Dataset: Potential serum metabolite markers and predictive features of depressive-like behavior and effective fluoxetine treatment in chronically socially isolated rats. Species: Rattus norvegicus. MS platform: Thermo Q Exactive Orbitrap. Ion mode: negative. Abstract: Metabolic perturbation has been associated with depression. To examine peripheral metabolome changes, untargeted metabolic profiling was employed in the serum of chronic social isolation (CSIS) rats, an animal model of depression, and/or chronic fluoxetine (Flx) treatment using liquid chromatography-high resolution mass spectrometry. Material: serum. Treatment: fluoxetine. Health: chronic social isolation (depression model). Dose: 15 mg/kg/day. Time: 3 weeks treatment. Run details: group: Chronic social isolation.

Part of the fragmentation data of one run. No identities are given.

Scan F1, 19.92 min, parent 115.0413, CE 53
MZ,I
53.915,0.62
59.107,0.68
75.258,0.89
89.596,1.00
94.419,0.97
95.457,0.79
103.251,0.92

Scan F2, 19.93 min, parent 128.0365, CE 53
MZ,I
75.881,0.42
80.977,0.39
99.047,0.58
101.887,0.51
128.037,1.00

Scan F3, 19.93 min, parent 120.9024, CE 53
MZ,I
54.071,0.67
60.092,0.81
91.974,1.00

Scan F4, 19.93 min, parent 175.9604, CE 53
MZ,I
59.401,0.74
90.973,0.92
118.968,1.00
140.271,0.87
150.522,0.91

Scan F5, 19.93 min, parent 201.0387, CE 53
MZ,I
53.288,0.16
67.084,0.19
89.025,1.00
198.233,0.22

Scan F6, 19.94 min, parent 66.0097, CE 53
MZ,I
54.041,0.09
66.010,1.00

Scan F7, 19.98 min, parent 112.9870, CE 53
MZ,I
53.058,0.04
64.894,0.04
64.970,0.04
68.996,1.00

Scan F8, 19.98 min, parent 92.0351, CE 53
MZ,I
53.294,0.05
79.915,0.04
92.035,1.00

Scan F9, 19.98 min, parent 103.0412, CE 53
MZ,I
57.034,0.41
59.014,1.00
73.030,0.45
103.041,0.77

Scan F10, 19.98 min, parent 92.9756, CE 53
MZ,I
51.208,0.94
51.260,0.74
55.104,0.96
68.916,1.00
87.198,0.90

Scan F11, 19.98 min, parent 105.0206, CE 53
MZ,I
56.019,0.88
59.014,0.96
59.020,0.76
61.015,0.85
61.914,0.69
68.021,0.80
69.103,0.90
69.890,0.75
75.885,0.87
79.055,0.83
86.081,0.80
91.125,0.92
92.909,1.00
94.953,0.71
95.069,0.86
95.964,0.87
99.119,0.84
101.071,0.82

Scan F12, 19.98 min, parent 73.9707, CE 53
MZ,I
50.151,0.61
54.128,0.76
59.206,0.70
64.354,0.69
66.044,0.61
73.971,1.00
